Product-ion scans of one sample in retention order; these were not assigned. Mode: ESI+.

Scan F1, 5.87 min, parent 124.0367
mz,intensity
81.0435,5
90.9426,13
124.0370,100

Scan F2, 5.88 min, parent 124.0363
mz,intensity
83.0604,7
97.9882,4
107.0610,5
124.0357,100

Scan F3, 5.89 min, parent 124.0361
mz,intensity
83.0608,5
90.9444,8
124.0371,100

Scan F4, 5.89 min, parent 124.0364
mz,intensity
98.0238,9
112.0373,7
113.9608,8
119.0179,11
124.0385,100

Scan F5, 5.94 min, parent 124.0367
mz,intensity
83.0585,7
96.0471,5
124.0383,100

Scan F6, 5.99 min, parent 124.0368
mz,intensity
116.4315,12
124.0371,100

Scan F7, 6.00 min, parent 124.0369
mz,intensity
74.9248,6
83.0580,7
107.0585,11
116.9708,15
124.0378,100

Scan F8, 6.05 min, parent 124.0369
mz,intensity
83.0603,14
124.0371,100

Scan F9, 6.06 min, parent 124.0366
mz,intensity
112.0374,10
124.0370,100

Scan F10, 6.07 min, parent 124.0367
mz,intensity
108.9568,8
113.9608,5
124.0380,100

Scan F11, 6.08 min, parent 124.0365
mz,intensity
112.0393,14
124.0368,100

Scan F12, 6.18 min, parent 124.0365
mz,intensity
79.0534,11
83.0579,7
99.9518,8
113.9632,6
115.9562,5
124.0366,100

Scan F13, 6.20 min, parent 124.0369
mz,intensity
83.0610,21
84.9566,33
99.0219,27
100.9515,22
112.0383,16
124.0378,100

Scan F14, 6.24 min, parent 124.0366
mz,intensity
82.0587,24
84.0449,16
88.0227,22
106.0748,25
124.0374,100

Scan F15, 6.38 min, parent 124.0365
mz,intensity
81.0703,14
83.0589,13
107.9529,13
115.9653,13
124.0366,100

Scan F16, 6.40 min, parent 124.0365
mz,intensity
97.0211,21
112.0393,15
124.0354,100

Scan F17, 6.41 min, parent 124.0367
mz,intensity
107.0591,12
107.0849,10
117.9612,11
124.0368,100

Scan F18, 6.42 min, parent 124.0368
mz,intensity
80.0491,8
90.9481,8
99.9420,9
102.9484,7
113.9523,9
124.0362,100

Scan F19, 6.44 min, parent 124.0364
mz,intensity
123.0435,5
123.0809,6
123.9506,4
124.0371,81
124.0876,100
124.1125,9

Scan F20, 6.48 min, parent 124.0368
mz,intensity
112.0323,8
124.0355,100

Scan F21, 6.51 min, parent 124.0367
mz,intensity
97.9558,11
124.0372,100

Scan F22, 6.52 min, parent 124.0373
mz,intensity
80.0475,9
124.0402,100

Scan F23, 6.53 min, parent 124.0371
mz,intensity
112.0322,6
124.0356,100

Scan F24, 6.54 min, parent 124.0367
mz,intensity
109.0064,11
124.0341,100

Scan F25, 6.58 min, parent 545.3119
mz,intensity
107.0479,19
149.0567,15
163.1127,100
164.1166,20
267.1248,67
323.1858,71
324.1858,20
415.1808,36
472.2440,14
527.3039,24

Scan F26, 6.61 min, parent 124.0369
mz,intensity
80.0528,8
81.0672,13
124.0384,100

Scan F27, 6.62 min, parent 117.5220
mz,intensity
94.9440,100

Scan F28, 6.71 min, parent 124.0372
mz,intensity
107.0603,10
108.0610,19
124.0394,100

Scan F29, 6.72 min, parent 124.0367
mz,intensity
91.0289,7
124.0360,100

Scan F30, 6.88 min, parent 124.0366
mz,intensity
123.0803,20
124.0375,37
124.0877,100

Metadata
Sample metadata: blank or medium control
